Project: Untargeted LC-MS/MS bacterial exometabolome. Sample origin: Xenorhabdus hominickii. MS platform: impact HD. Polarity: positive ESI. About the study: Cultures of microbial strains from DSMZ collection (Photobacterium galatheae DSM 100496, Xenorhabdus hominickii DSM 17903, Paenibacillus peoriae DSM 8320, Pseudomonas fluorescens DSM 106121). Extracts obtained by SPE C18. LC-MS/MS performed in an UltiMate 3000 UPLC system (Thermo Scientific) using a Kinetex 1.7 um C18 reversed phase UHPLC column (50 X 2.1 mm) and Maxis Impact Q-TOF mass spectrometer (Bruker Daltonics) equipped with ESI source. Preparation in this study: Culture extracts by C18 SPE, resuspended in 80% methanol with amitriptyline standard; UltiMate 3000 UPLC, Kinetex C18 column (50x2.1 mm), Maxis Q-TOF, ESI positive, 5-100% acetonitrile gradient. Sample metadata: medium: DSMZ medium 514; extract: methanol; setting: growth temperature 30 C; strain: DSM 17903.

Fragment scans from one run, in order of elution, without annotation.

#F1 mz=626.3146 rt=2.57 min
86.0131 46
127.0486 58
143.0463 46
143.0830 57
155.0482 126
171.0461 311
189.0591 273
268.1104 131
286.1227 999
287.1257 152
343.1487 105
456.2032 684
457.2069 155
623.0336 83

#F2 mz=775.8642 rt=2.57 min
127.0485 188
155.0481 377
171.0457 220
187.0799 745
189.0593 286
244.1071 529
286.1221 193
412.2104 262
582.2846 167
651.2783 189
679.3419 157
736.3643 186
759.3516 160
775.8638 999

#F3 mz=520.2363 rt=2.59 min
86.0130 277
120.0412 399
132.0286 416
143.0461 227
157.0645 340
171.0459 999
185.0636 472
242.0920 663
244.1084 181
279.1158 183
290.1334 463
318.1306 434
361.1762 662
389.1730 279

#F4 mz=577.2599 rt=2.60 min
70.0141 229
86.0132 236
120.0414 268
127.0486 275
143.0466 215
155.0484 355
171.0465 999
189.0590 748
242.0918 380
290.1339 449
318.1307 468
361.1769 382
449.1984 204
484.7318 197

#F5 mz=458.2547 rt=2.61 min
86.0132 148
86.0495 129
116.0304 30
129.0650 27
143.0829 24
157.0646 89
171.0461 38
173.0617 42
189.0592 999
190.0625 84
286.1226 55

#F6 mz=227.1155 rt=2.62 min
67.9979 137
71.9937 104
86.0129 758
86.0496 134
114.0141 418
114.0504 397
136.0752 420
143.0461 116
153.1055 212
154.0899 84
170.0374 286
181.1038 103
199.1180 312
227.1158 999

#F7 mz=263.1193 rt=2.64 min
70.0137 53
93.0249 24
103.0111 111
116.0304 235
120.0414 999
121.0446 85

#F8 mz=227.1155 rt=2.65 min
67.9978 284
86.0133 865
86.0488 355
114.0137 381
114.0504 412
124.0732 247
136.0755 373
137.0712 122
153.1049 552
163.0921 132
170.0367 360
181.1045 286
199.1173 316
227.1163 999

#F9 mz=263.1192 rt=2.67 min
70.0140 54
103.0112 131
116.0302 214
120.0413 999
121.0448 76

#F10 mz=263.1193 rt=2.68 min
70.0139 61
103.0113 129
116.0304 230
120.0413 999
121.0444 79

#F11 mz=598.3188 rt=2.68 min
127.0485 583
155.0484 999
183.1204 414
211.1189 240
238.0972 205
256.1090 238
268.1460 266
286.1588 821
295.1230 201
313.1356 207
343.1850 412
495.2878 224
523.2847 229
598.3194 970

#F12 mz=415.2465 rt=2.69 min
70.0138 81
72.0302 318
86.0494 668
116.0303 999
159.0802 410
173.0982 536
183.0842 829
184.0863 94
187.0804 81
201.0969 753
202.1008 72
215.1143 168
282.1642 276
283.1675 59

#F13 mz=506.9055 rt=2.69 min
86.0127 336
86.0496 500
143.0465 352
143.0828 999
156.0437 369
171.0457 607
189.0592 271
213.0735 399
254.0932 290
272.1058 372
382.1619 319
396.1819 258
400.1721 308
485.2675 289

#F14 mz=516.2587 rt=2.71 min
86.0129 313
120.0414 744
143.0463 240
171.0459 379
233.1058 131
242.0922 171
244.1443 264
261.1039 105
301.1717 373
372.2138 265
442.7215 999
443.2226 568
443.7249 149
516.2595 237

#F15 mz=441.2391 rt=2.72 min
86.0495 999
102.0120 215
110.0299 249
116.0306 241
127.0485 213
129.0653 174
155.0483 633
183.1203 171
203.0765 387
213.0982 169
217.0578 253
245.0561 255
286.1577 205
329.1429 290

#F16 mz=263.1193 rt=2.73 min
67.9972 25
70.0135 40
86.0135 57
91.0082 28
103.0118 96
114.0148 24
116.0306 131
120.0413 999
121.0451 82
160.0800 55
170.0379 158
170.0660 59
187.0945 87
215.0936 30

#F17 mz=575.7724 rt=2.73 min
70.0139 399
127.0486 316
155.0482 409
159.0438 280
171.0461 853
189.0591 836
286.1228 999
339.1532 340
396.1785 295
456.2030 870
472.2000 516
481.2712 321
509.2344 503
509.2652 453

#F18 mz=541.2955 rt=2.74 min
70.0139 158
86.0129 152
120.0413 270
127.0487 644
143.0463 149
155.0486 771
171.0461 221
177.0732 212
229.1319 999
244.1442 166
286.1596 364
301.1713 171
442.7224 237
541.2963 362

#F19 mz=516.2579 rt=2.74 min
86.0130 449
120.0415 917
143.0468 341
155.0490 241
171.0458 432
242.0924 239
244.1440 406
261.1042 204
301.1715 445
357.1295 174
372.2139 309
442.7222 999
443.2230 690
516.2584 247

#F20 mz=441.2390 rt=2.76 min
83.9969 286
86.0497 620
102.0113 400
110.0297 710
116.0301 582
129.0642 325
140.0346 379
155.0488 343
203.0770 999
213.0987 341
217.0574 591
235.0959 305
245.0553 681
253.1094 374

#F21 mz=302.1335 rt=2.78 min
70.0141 25
114.0142 84
116.0304 71
117.0173 25
125.0323 34
130.0278 133
132.0438 366
133.0468 33
142.0296 81
144.0458 77
159.0593 999
160.0626 110
170.0295 150
285.1067 35

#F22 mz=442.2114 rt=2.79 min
83.9969 365
86.0496 364
102.0117 466
110.0298 992
116.0300 579
129.0647 482
140.0350 487
185.0632 300
199.0453 319
203.0765 999
217.0576 735
235.0975 398
245.0558 840
253.1089 402

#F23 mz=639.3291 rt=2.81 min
86.0494 103
171.0460 122
183.1206 79
258.1249 90
286.1227 78
353.2066 119
411.7198 193
412.2211 93
496.7585 999
497.2601 536
497.7611 152
555.2866 169
612.3105 351
613.3129 109

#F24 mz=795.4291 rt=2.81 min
155.0487 101
171.0459 127
245.0921 197
302.1189 100
353.2065 143
381.2034 150
438.2277 128
466.2966 107
494.2924 124
551.3166 151
569.2949 90
682.3430 147
793.4261 265
795.4303 999

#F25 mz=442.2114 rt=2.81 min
83.9974 411
86.0496 433
102.0118 497
110.0299 958
116.0305 730
129.0649 517
140.0348 492
181.0318 315
203.0765 999
213.0990 384
217.0573 786
235.0965 394
245.0564 714
253.1092 450

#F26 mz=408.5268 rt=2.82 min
83.9969 784
86.0496 547
102.0120 569
110.0299 999
116.0306 834
129.0642 531
181.0321 612
199.0448 300
215.1135 257
217.0569 484
227.0434 358
235.0974 280
245.0553 377
253.1084 361

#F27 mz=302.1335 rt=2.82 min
70.0147 32
114.0142 77
116.0305 56
117.0172 25
125.0326 34
130.0279 140
132.0436 360
133.0462 34
142.0298 76
144.0455 76
159.0594 999
160.0622 128
170.0293 132
285.1049 31

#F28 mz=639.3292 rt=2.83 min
86.0494 144
171.0459 146
183.1205 105
258.1255 95
353.2061 144
381.2034 88
411.7196 222
412.2202 115
496.7582 999
497.2598 569
497.7610 181
555.2866 184
612.3105 384
613.3132 126

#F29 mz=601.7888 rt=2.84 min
86.0130 143
141.0302 112
143.0464 105
159.0439 287
171.0457 154
187.0430 159
244.1442 124
286.0862 366
371.1813 106
414.2262 484
415.2297 106
508.7536 999
509.2552 559
509.7550 185

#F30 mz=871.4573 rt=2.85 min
189.0594 268
272.1053 170
343.1491 178
400.1745 215
485.2662 335
495.2520 185
513.2631 594
570.2873 329
655.3800 383
665.3634 237
683.3738 999
684.3789 381
701.3488 470
871.4583 543

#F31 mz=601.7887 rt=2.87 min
86.0128 161
141.0313 121
143.0462 125
155.0486 110
159.0446 308
171.0457 204
187.0430 149
244.1442 128
286.0867 347
371.1828 140
414.2265 486
508.7537 999
509.2551 650
509.7563 194

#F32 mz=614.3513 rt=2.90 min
129.0648 238
157.0645 310
189.0592 999
197.1386 129
214.0943 117
225.1366 207
256.1458 188
285.1745 130
299.1922 169
313.1725 624
324.2145 146
327.1893 342
398.2675 402
426.2639 273

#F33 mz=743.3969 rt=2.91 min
129.0642 77
157.0642 88
171.0461 165
189.0591 389
225.1362 78
256.1454 76
313.1721 349
314.1745 77
318.1153 999
319.1187 130
327.1891 197
398.2675 316
426.2639 249
743.3991 108

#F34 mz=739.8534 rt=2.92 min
120.0418 139
155.0486 91
171.0458 170
189.0592 956
260.1039 159
268.1106 94
313.1729 410
318.1150 999
327.1895 185
398.2680 382
426.2637 449
525.2701 226
525.7708 128
669.3327 119

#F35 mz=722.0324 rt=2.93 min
132.0285 179
189.0595 272
337.1734 170
365.1711 174
411.7198 226
422.1957 999
423.1993 223
496.7584 825
497.2604 543
535.2856 304
555.2855 186
612.3093 373
718.8456 221
719.3474 164

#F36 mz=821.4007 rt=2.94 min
127.0481 83
155.0490 91
189.0594 77
203.0762 76
260.1041 71
284.1436 93
318.1306 200
403.2262 197
431.2205 201
493.2713 84
606.2849 141
606.7850 95
671.3340 102
821.4019 999

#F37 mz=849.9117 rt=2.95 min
171.0455 154
284.1439 169
318.1306 159
403.2258 142
431.2222 135
460.2491 171
488.2459 212
606.2821 247
606.7842 119
634.7923 109
747.8625 241
748.3676 212
847.4465 180
849.9113 999

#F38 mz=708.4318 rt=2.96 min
197.1017 191
199.0813 166
213.0987 844
296.1805 198
298.1600 681
369.2388 185
395.2564 105
397.2356 999
398.2384 233
468.3128 173
478.2982 120
496.3091 947
497.3124 266
708.4326 166

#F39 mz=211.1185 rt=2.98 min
70.0142 626
71.9933 77
98.0161 497
114.0503 442
138.0917 804
150.9346 102
153.0321 83
154.0397 674
155.1224 95
167.1234 77
183.1202 349
185.0419 248
195.0655 76
211.1187 999

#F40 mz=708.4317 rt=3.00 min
197.1018 179
199.0811 154
213.0987 832
296.1811 181
298.1601 639
299.1632 102
369.2394 175
397.2359 999
398.2386 218
468.3131 171
478.2979 122
496.3093 882
497.3124 254
708.4318 163

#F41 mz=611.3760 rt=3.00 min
171.0822 209
189.0596 142
197.1018 219
199.0814 385
280.1486 128
296.1814 252
298.1604 999
299.1626 191
369.2393 233
397.2358 948
398.2386 210
496.3097 466
497.3127 138
611.3772 118

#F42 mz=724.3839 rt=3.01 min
86.0496 144
143.0829 198
171.0824 206
286.1217 203
343.1485 637
411.7193 193
428.2432 666
429.2484 155
456.2395 419
496.7586 999
497.2593 567
497.7613 176
612.3097 388
724.3854 359

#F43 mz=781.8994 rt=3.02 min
286.1226 379
401.1586 326
458.1823 707
496.7589 617
497.2594 314
525.2629 248
543.2753 933
544.2780 252
553.2607 225
555.2859 240
571.2717 999
572.2740 293
612.3099 488
781.9006 688

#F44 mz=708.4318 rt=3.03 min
197.1013 178
199.0808 161
213.0989 852
296.1806 207
298.1602 667
299.1629 116
369.2401 173
397.2357 999
398.2388 218
468.3126 175
478.2976 121
496.3099 928
497.3116 265
708.4323 153

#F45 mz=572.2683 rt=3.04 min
70.0136 73
155.0484 45
171.0462 89
173.0621 999
174.0657 96
189.0607 57
284.1419 43
318.1305 106
371.1476 49
403.2255 83
431.2210 49
513.2284 73
541.2232 173
542.2251 50

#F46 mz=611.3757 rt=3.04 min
116.0301 141
171.0453 291
171.0826 169
189.0593 192
197.1005 198
199.0809 396
296.1803 248
298.1601 999
299.1625 213
369.2404 182
397.2358 849
398.2400 195
496.3099 370
611.3756 139

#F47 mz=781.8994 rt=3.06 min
286.1227 355
401.1586 443
458.1805 528
496.7574 563
497.2612 320
525.2662 226
543.2742 867
544.2780 267
553.2606 226
566.3297 233
571.2706 999
572.2739 343
612.3094 430
781.9001 596

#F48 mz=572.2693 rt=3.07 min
70.0137 112
102.0111 92
120.0423 96
127.0483 171
155.0488 389
171.0469 138
173.0619 999
174.0638 87
189.0593 344
263.1197 222
284.1425 94
320.1462 192
513.2257 96
541.2252 152

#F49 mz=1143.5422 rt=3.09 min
270.1263 30
541.2233 164
542.2282 33
543.2393 31
656.2910 72
713.3134 284
714.3147 85
715.3188 31
729.3060 79
730.3087 35
955.4526 28
971.4559 76
972.4587 42
1143.5432 999

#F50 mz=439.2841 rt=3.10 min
70.0145 205
86.0496 126
98.0159 65
110.0316 40
116.0306 60
126.0166 103
129.0648 44
183.1205 251
195.0850 45
211.1194 227
229.1315 999
230.1348 141
326.1935 813
327.1975 129

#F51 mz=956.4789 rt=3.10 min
189.0592 178
215.1129 236
226.0955 155
272.1417 203
543.2553 749
544.2582 231
768.3708 191
811.4213 164
811.9198 174
875.4543 153
875.9514 210
892.4482 173
892.9512 237
956.4804 999

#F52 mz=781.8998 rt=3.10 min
171.0453 418
173.0617 502
213.0993 434
286.1223 458
326.1936 463
453.2380 680
496.7592 499
497.2598 404
543.2740 470
566.3308 999
567.3261 678
571.2687 382
778.4538 550
779.4467 491

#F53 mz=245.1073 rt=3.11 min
70.0130 129
98.0164 248
103.0107 54
120.0413 793
121.0439 74
153.0324 57
154.0408 999
155.0431 77
172.0818 120
185.9649 72
186.8989 51
200.9919 88
217.1094 60
245.1090 80

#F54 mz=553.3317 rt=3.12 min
70.0141 133
86.0493 175
127.0491 285
155.0489 471
200.1135 251
228.1117 68
229.1324 999
230.1355 121
268.1479 66
286.1595 186
325.1732 118
326.1933 989
327.1984 182
553.3334 101

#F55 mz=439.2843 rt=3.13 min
70.0138 303
86.0496 244
98.0159 84
116.0299 263
126.0167 110
183.1209 999
184.1238 115
211.1190 919
212.1222 123
229.1316 926
230.1347 115
324.2115 79
326.1940 688
327.1962 136

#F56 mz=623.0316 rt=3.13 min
331.9401 62
351.9462 48
393.9605 121
413.9683 100
415.9648 94
455.9816 122
457.9768 39
475.9883 148
477.9839 270
540.0034 742
541.0071 92
558.0154 246
559.0203 40
623.0330 999

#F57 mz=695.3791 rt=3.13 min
86.0130 271
86.0484 282
129.0649 241
143.0479 243
143.0827 330
155.0471 337
171.0460 625
173.0620 315
187.0803 421
189.0590 339
244.1075 391
610.3258 999
610.8271 841
611.3288 306

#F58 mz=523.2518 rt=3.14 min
70.0138 265
116.0304 371
120.0416 627
136.0393 999
217.1095 953
218.1129 171
233.1061 843
234.1086 142
245.1080 599
261.1042 764
263.1201 548
360.1811 192
408.1834 174
523.2514 202

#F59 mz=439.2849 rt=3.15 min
70.0136 300
86.0489 224
116.0299 270
126.0173 73
183.1205 999
184.1235 143
211.1200 831
212.1223 123
229.1313 624
230.1353 100
324.2135 99
326.1936 382
327.1960 78
328.2094 94

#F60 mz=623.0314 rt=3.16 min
289.9274 41
331.9402 65
351.9478 66
353.9446 39
393.9604 140
413.9698 84
415.9639 90
455.9814 133
475.9886 154
477.9839 273
540.0042 809
541.0059 99
558.0149 248
623.0321 999

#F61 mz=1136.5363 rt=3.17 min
284.1073 285
369.2028 134
397.1991 445
496.2739 272
610.3185 263
625.3212 124
709.3912 185
825.4420 512
826.4446 217
923.4204 974
924.4218 434
1038.5514 233
1039.5603 159
1136.5321 999

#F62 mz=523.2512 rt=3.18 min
70.0134 435
116.0306 420
120.0414 533
136.0389 841
217.1092 999
218.1123 145
233.1052 841
245.1073 589
246.1112 146
261.1037 696
263.1195 468
360.1814 195
408.1835 185
523.2548 177

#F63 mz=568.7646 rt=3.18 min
70.0139 223
86.0490 293
141.0676 202
155.0485 327
171.0459 228
186.0957 999
201.0977 439
214.0931 304
230.0893 217
243.1132 502
284.1083 663
312.1428 224
356.2061 274
397.1981 384

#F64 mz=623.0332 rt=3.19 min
287.9297 38
331.9402 63
351.9492 58
393.9612 140
413.9685 96
415.9645 101
455.9813 147
457.9762 40
475.9878 164
477.9846 255
540.0043 797
541.0060 101
558.0148 260
623.0322 999

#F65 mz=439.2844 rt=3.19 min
70.0141 336
84.0335 158
86.0493 238
110.0297 112
116.0311 295
120.0414 192
129.0653 207
183.1207 999
184.1243 138
211.1192 954
229.1323 887
326.1942 616
327.1974 124
328.2116 139

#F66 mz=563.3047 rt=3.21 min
70.0136 337
86.0497 455
116.0309 190
120.0410 260
127.0484 337
129.0642 174
155.0485 497
156.0499 134
263.1205 999
264.1230 190
320.1466 453
321.1491 127
442.2343 239
563.3005 165

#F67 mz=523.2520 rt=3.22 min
70.0129 319
86.0498 278
116.0307 487
120.0418 789
129.0634 278
136.0387 999
155.0496 299
171.0460 260
217.1091 882
233.1062 635
245.1079 682
261.1039 655
263.1195 489
408.1833 262

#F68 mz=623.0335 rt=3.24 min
289.9276 38
331.9398 85
351.9474 58
393.9607 134
413.9673 97
415.9638 107
455.9806 125
457.9766 43
475.9876 135
477.9845 274
540.0036 797
541.0082 84
558.0142 265
623.0325 999

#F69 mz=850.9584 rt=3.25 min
120.0417 229
143.0821 311
155.0484 258
169.1028 263
173.0616 220
189.0592 244
337.1727 215
365.1711 248
422.1960 682
525.3016 340
535.2855 239
553.2955 999
554.2971 295
850.9564 806

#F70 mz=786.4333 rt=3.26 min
86.0494 228
155.0489 192
171.0473 181
189.0598 194
201.0976 225
213.0989 999
226.0965 309
235.0863 173
396.2536 253
424.2455 198
438.2262 358
439.2182 208
640.3699 157
786.4365 358

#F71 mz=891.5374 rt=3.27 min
226.0951 88
229.1316 148
326.1936 887
327.1954 169
340.1490 183
422.1964 107
425.2424 108
453.2405 605
454.2434 179
538.3327 320
566.3295 999
567.3328 292
663.3865 88
891.5375 689

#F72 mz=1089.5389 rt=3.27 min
189.0602 44
261.1039 33
270.1263 54
318.1162 92
337.2098 77
365.2059 145
681.3574 100
682.3451 202
683.3429 66
744.4095 34
772.4092 161
773.4068 75
829.4269 36
1089.5363 999

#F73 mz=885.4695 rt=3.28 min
244.1075 106
326.1945 89
337.1739 202
365.1707 243
422.1963 999
423.1963 175
453.2335 77
507.2901 103
535.2847 403
536.2908 109
566.3286 121
618.3229 247
618.8254 194
619.3222 100

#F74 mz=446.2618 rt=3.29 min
70.0141 289
86.0496 324
120.0411 146
129.0664 138
183.1212 174
211.1212 131
226.0951 353
229.1313 999
230.1360 146
243.0886 134
326.1942 471
340.1492 610
341.1499 157
425.2437 258

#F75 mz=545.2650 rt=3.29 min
70.0138 594
86.0492 230
120.0410 183
155.0472 187
183.1209 201
189.0577 183
229.1323 333
245.1033 191
300.1037 337
317.1294 331
318.1141 999
337.2126 329
365.2071 273
450.2108 213

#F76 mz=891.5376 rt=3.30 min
226.0948 99
229.1319 144
326.1941 999
327.1964 193
340.1487 117
453.2411 434
454.2337 170
538.3331 276
539.3293 112
566.3286 735
567.3279 307
888.4648 118
888.9661 147
891.5366 558

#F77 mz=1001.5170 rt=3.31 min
173.0626 45
230.0907 85
270.1273 41
337.2125 90
365.2072 173
366.2114 38
505.2455 35
594.3243 344
595.3245 96
741.3963 64
744.4092 47
772.4070 122
773.4066 52
1001.5182 999

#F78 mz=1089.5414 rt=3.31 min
155.0493 50
189.0608 59
270.1261 93
318.1158 99
337.2103 99
365.2068 163
681.3586 156
682.3499 134
683.3493 54
744.4134 56
772.4050 167
773.4150 104
829.4208 49
1089.5438 999

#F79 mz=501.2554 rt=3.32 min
70.0144 265
120.0417 105
136.0398 115
155.0484 276
173.0966 165
183.1209 210
213.0626 284
229.0718 142
230.0919 999
233.1081 111
261.1038 107
337.2102 180
365.2071 127
399.1940 122

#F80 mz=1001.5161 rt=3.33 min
155.0482 45
230.0914 111
261.1023 56
337.2096 142
365.2073 182
440.2412 45
577.2961 41
594.3248 333
595.3267 155
741.3920 76
744.4078 47
772.4088 123
773.4116 61
1001.5179 999

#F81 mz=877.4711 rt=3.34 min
143.0827 86
189.0577 99
244.1079 150
337.1746 153
365.1712 205
422.1956 999
423.1982 220
507.2857 93
535.2856 409
536.2885 160
608.3417 90
610.3259 282
610.8275 223
611.3248 94

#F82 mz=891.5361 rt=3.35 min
226.0948 91
229.1320 132
326.1929 999
327.1973 173
453.2394 418
454.2269 232
538.3322 235
539.3251 134
566.3297 754
567.3220 326
568.3245 119
888.4684 109
888.9608 151
891.5370 521

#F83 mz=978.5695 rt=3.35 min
226.0950 127
229.1315 136
270.1262 108
326.1927 999
327.1975 239
340.1492 155
453.2365 221
540.2747 110
635.3525 170
636.3408 153
653.3610 606
654.3622 219
778.4508 143
978.5718 197

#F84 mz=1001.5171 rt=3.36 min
189.0611 75
229.1322 56
230.0911 125
261.1029 68
270.1269 81
337.2097 146
365.2057 192
440.2476 52
577.2944 55
594.3240 357
595.3234 123
741.3969 63
772.4066 93
1001.5168 999

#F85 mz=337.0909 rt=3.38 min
86.0480 69
98.9317 75
101.9070 324
110.0277 65
119.9211 156
120.0431 67
137.9346 197
155.9509 89
179.9350 146
197.9479 529
198.9537 83
215.9611 999
217.9588 84
292.9708 147

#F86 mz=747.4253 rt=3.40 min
86.0491 65
116.0280 72
189.0580 68
200.1133 234
201.0997 87
213.0988 999
214.1003 150
227.0800 63
228.1112 101
229.1329 68
230.0897 66
633.8589 358
634.3615 333
634.8609 122

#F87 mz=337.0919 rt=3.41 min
98.9315 57
101.9061 158
110.0302 95
116.9448 130
119.9217 220
120.0404 68
137.9338 147
155.9478 157
179.9350 200
197.9480 568
199.9496 68
215.9605 999
217.9601 59
292.9676 138

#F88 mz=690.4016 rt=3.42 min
70.0134 104
120.0390 72
183.1204 188
201.0987 69
211.1205 132
213.0985 999
214.1012 116
229.1306 84
302.1376 103
312.1771 124
633.8583 279
634.3624 195
634.8648 78
690.3992 69

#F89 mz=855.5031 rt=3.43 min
263.1190 140
296.1798 59
298.1597 157
360.1805 999
361.1843 207
369.2381 50
397.2353 360
398.2373 68
459.2534 48
468.3125 80
478.2962 51
496.3084 377
497.3116 108
855.5043 170

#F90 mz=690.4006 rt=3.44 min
70.0149 69
86.0491 63
120.0412 78
183.1192 150
197.1007 63
211.1203 126
213.0984 999
214.1036 115
229.1318 85
302.1309 87
633.8590 215
634.3599 148
634.8557 68
690.4005 116

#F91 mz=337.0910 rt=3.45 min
98.9321 121
101.9068 365
119.9226 136
120.0417 93
129.0652 86
134.9598 109
137.9372 172
155.9485 142
179.9343 231
197.9474 591
215.9609 999
217.9610 123
292.9671 162
337.0949 195
